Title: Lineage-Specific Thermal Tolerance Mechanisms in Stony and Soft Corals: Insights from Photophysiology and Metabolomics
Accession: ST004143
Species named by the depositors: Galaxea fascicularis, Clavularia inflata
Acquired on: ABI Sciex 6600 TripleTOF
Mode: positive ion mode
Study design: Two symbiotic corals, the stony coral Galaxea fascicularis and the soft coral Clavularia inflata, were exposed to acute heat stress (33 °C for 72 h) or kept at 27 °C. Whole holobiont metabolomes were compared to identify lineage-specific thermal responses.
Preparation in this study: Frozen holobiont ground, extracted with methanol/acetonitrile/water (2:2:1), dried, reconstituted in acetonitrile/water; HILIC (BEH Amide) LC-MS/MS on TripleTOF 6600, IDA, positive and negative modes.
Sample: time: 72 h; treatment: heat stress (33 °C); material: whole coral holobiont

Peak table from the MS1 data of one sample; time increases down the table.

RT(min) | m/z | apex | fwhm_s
6.20 | 1047.685 | 1.1e6 | 6
6.20 | 981.730 | 8.9e5 | 3
6.21 | 848.720 | 6.9e6 | 7
6.21 | 594.802 | 6.3e6 | 6
6.21 | 859.712 | 6.2e6 | 7
6.21 | 1082.632 | 5.2e6 | 7
6.21 | 826.740 | 4.7e6 | 7
6.21 | 932.703 | 4.3e6 | 7
6.21 | 923.685 | 4.0e6 | 7
6.21 | 1029.650 | 3.6e6 | 7
6.21 | 636.793 | 3.4e6 | 7
6.21 | 912.694 | 3.3e6 | 7
6.21 | 720.777 | 3.1e6 | 7
6.21 | 700.767 | 3.0e6 | 7
6.21 | 357.917 | 2.6e6 | 7
6.21 | 659.277 | 2.3e6 | 7
6.21 | 679.273 | 2.0e6 | 7
6.21 | 712.259 | 1.9e6 | 7
6.21 | 908.744 | 1.6e6 | 5
6.21 | 849.222 | 1.6e6 | 7
6.21 | 718.795 | 1.5e6 | 5
6.21 | 766.744 | 1.5e6 | 7
6.21 | 888.720 | 1.4e6 | 3
6.21 | 493.013 | 1.3e6 | 13
6.21 | 891.206 | 1.2e6 | 5
6.21 | 1123.634 | 1.2e6 | 7
6.21 | 614.812 | 1.2e6 | 8
6.21 | 709.784 | 1.1e6 | 6
6.21 | 868.730 | 1.0e6 | 8
6.21 | 84.971 | 1.0e6 | 7
6.21 | 77.641 | 1.0e6 | 7
6.21 | 424.864 | 9.6e5 | 7
6.21 | 1030.151 | 9.2e5 | 8
6.21 | 172.980 | 8.6e5 | 5
6.21 | 913.195 | 8.5e5 | 9
6.22 | 314.903 | 4.0e6 | 9
6.22 | 804.760 | 2.6e6 | 7
6.22 | 1102.629 | 1.9e6 | 8
6.22 | 762.766 | 1.8e6 | 7
6.22 | 732.256 | 1.2e6 | 11
6.22 | 382.879 | 1.1e6 | 9
6.22 | 107.073 | 1.0e6 | 6
6.22 | 488.843 | 9.5e5 | 9
6.23 | 146.112 | 4.9e6 | 3
6.23 | 352.968 | 1.5e6 | 17
6.23 | 448.850 | 1.0e6 | 9
6.23 | 330.009 | 9.5e5 | 32
6.25 | 100.076 | 3.7e6 | 3
6.26 | 176.128 | 9.3e6 | 4
6.26 | 347.145 | 8.8e6 | 3
6.26 | 274.126 | 3.6e6 | 3
6.26 | 215.052 | 2.9e6 | 3
6.26 | 281.105 | 1.5e6 | 7
6.27 | 193.053 | 1.1e7 | 3
6.27 | 126.077 | 7.0e6 | 3
6.27 | 99.044 | 6.4e6 | 3
6.28 | 180.073 | 5.0e6 | 4
6.28 | 247.004 | 4.0e6 | 42
6.28 | 278.140 | 1.3e6 | 5
6.28 | 265.112 | 8.4e5 | 9
6.28 | 216.124 | 8.0e5 | 29
6.29 | 232.168 | 5.5e6 | 5
6.29 | 71.013 | 1.6e6 | 4
6.29 | 89.024 | 1.2e6 | 4
6.29 | 158.081 | 9.4e5 | 7
6.30 | 114.091 | 4.3e6 | 75
6.31 | 238.129 | 9.8e6 | 7
6.31 | 220.118 | 6.6e6 | 6
6.31 | 204.134 | 4.7e6 | 31
6.31 | 125.082 | 3.1e6 | 8
6.31 | 80.050 | 2.1e6 | 7
6.31 | 175.098 | 2.1e6 | 109
6.31 | 177.114 | 1.2e6 | 90
6.31 | 186.103 | 1.1e6 | 108
6.31 | 180.979 | 9.4e5 | 31
6.32 | 83.060 | 7.5e6 | 7
6.32 | 188.128 | 4.9e6 | 5
6.32 | 118.086 | 4.1e6 | 5
6.33 | 104.107 | 1.2e7 | 14
6.33 | 162.113 | 1.2e7 | 29
6.33 | 258.110 | 6.7e6 | 4
6.33 | 174.124 | 3.8e6 | 45
6.33 | 234.097 | 9.3e5 | 3
6.33 | 200.128 | 8.0e5 | 5
6.34 | 217.154 | 1.3e6 | 3
6.36 | 126.077 | 1.1e7 | 5
6.36 | 110.071 | 5.9e6 | 31
6.36 | 101.060 | 5.4e6 | 5
6.36 | 163.079 | 4.9e6 | 4
6.36 | 190.108 | 2.7e6 | 19
6.36 | 280.092 | 1.8e6 | 4
6.36 | 160.105 | 9.6e5 | 6
6.36 | 189.088 | 7.9e5 | 33
6.37 | 131.034 | 9.2e6 | 3
6.37 | 122.071 | 5.9e6 | 7
6.37 | 261.108 | 4.5e6 | 4
6.37 | 130.050 | 3.8e6 | 5
6.37 | 149.082 | 2.6e6 | 128
6.37 | 163.098 | 2.4e6 | 124
6.37 | 296.009 | 1.6e6 | 5
6.37 | 199.098 | 1.3e6 | 126
6.37 | 235.093 | 1.1e6 | 5
6.37 | 359.963 | 1.0e6 | 4
6.37 | 425.935 | 9.9e5 | 5
6.37 | 224.093 | 9.0e5 | 11
6.37 | 139.098 | 9.0e5 | 33
6.37 | 154.084 | 8.7e5 | 22
6.37 | 303.155 | 8.6e5 | 25
6.37 | 196.097 | 8.4e5 | 38
6.38 | 148.061 | 7.7e6 | 5
6.38 | 174.076 | 5.7e6 | 5
6.38 | 144.102 | 4.4e6 | 66
6.38 | 174.113 | 3.6e6 | 46
6.38 | 84.045 | 3.2e6 | 7
6.38 | 158.118 | 2.9e6 | 65
6.38 | 177.077 | 2.5e6 | 92
6.38 | 239.026 | 2.4e6 | 13
6.38 | 214.006 | 2.2e6 | 5
6.38 | 136.087 | 2.1e6 | 110
6.38 | 173.082 | 1.9e6 | 122
6.38 | 236.149 | 1.6e6 | 17
6.38 | 303.118 | 1.5e6 | 3
6.38 | 174.103 | 1.3e6 | 23
6.38 | 243.098 | 1.2e6 | 5
6.38 | 102.055 | 1.2e6 | 6
6.38 | 198.053 | 1.0e6 | 29
6.38 | 113.060 | 1.0e6 | 65
6.38 | 253.999 | 1.0e6 | 6
6.38 | 319.970 | 8.4e5 | 5
6.38 | 215.093 | 7.9e5 | 18
6.39 | 99.067 | 2.7e6 | 11
6.39 | 148.087 | 1.8e6 | 113
6.39 | 200.093 | 1.6e6 | 100
6.39 | 123.067 | 1.5e6 | 120
6.39 | 214.144 | 1.0e6 | 7
6.39 | 138.103 | 9.9e5 | 33
6.39 | 213.114 | 9.7e5 | 110
6.39 | 175.072 | 8.6e5 | 5
6.39 | 138.077 | 8.1e5 | 7
6.40 | 347.145 | 1.1e7 | 3
6.40 | 229.119 | 1.9e6 | 3
6.40 | 297.185 | 1.7e6 | 4
6.40 | 214.109 | 1.3e6 | 120
6.40 | 397.199 | 1.0e6 | 5
6.40 | 203.104 | 8.9e5 | 29
6.41 | 262.129 | 1.3e7 | 3
6.41 | 282.118 | 5.2e6 | 3
6.41 | 177.087 | 4.1e6 | 16
6.41 | 192.132 | 2.6e6 | 21
6.41 | 248.095 | 2.2e6 | 4
6.41 | 159.077 | 1.4e6 | 14
6.41 | 223.108 | 1.1e6 | 4
6.41 | 220.064 | 1.0e6 | 5
6.41 | 147.077 | 7.9e5 | 9
6.42 | 117.055 | 8.6e6 | 6
6.42 | 270.156 | 2.0e6 | 6
6.42 | 329.058 | 1.8e6 | 14
6.42 | 365.106 | 1.8e6 | 4
6.42 | 230.140 | 1.1e6 | 8
6.42 | 192.138 | 1.0e6 | 26
6.43 | 276.144 | 1.1e7 | 3
6.44 | 190.144 | 1.8e6 | 31
6.46 | 171.076 | 3.2e6 | 38
6.46 | 127.073 | 2.0e6 | 10
6.46 | 189.114 | 1.2e6 | 88
6.46 | 279.170 | 9.9e5 | 5
6.46 | 192.108 | 9.7e5 | 31
6.47 | 118.086 | 7.0e6 | 210
6.47 | 148.097 | 2.7e6 | 47
6.47 | 192.114 | 2.6e6 | 27
6.47 | 352.160 | 1.3e6 | 3
6.47 | 205.120 | 1.2e6 | 4
6.47 | 116.071 | 1.0e6 | 66
6.47 | 289.139 | 8.8e5 | 13
6.48 | 83.061 | 8.6e6 | 13
6.48 | 112.062 | 5.5e6 | 21
6.48 | 137.082 | 1.6e6 | 99
6.48 | 411.010 | 1.6e6 | 26
6.48 | 114.103 | 1.4e6 | 28
6.48 | 172.087 | 9.8e5 | 136
6.48 | 150.103 | 8.7e5 | 75
6.50 | 122.071 | 6.1e6 | 5
6.50 | 131.129 | 5.2e6 | 29
6.50 | 188.093 | 1.5e6 | 101
6.50 | 215.104 | 1.0e6 | 30
6.50 | 201.113 | 9.8e5 | 104
6.51 | 104.107 | 8.0e6 | 7
6.51 | 160.106 | 9.5e5 | 13
6.53 | 347.145 | 3.5e6 | 3
6.53 | 187.098 | 1.6e6 | 111
6.53 | 158.071 | 1.0e6 | 128
6.53 | 151.098 | 8.8e5 | 33
6.57 | 126.078 | 1.1e7 | 3
6.57 | 138.974 | 7.9e5 | 20
6.58 | 322.150 | 5.9e6 | 4
6.58 | 122.071 | 5.7e6 | 5
6.58 | 251.095 | 8.8e5 | 15
6.59 | 261.145 | 6.1e6 | 3
6.59 | 176.093 | 2.1e6 | 128
6.60 | 273.145 | 4.3e6 | 3
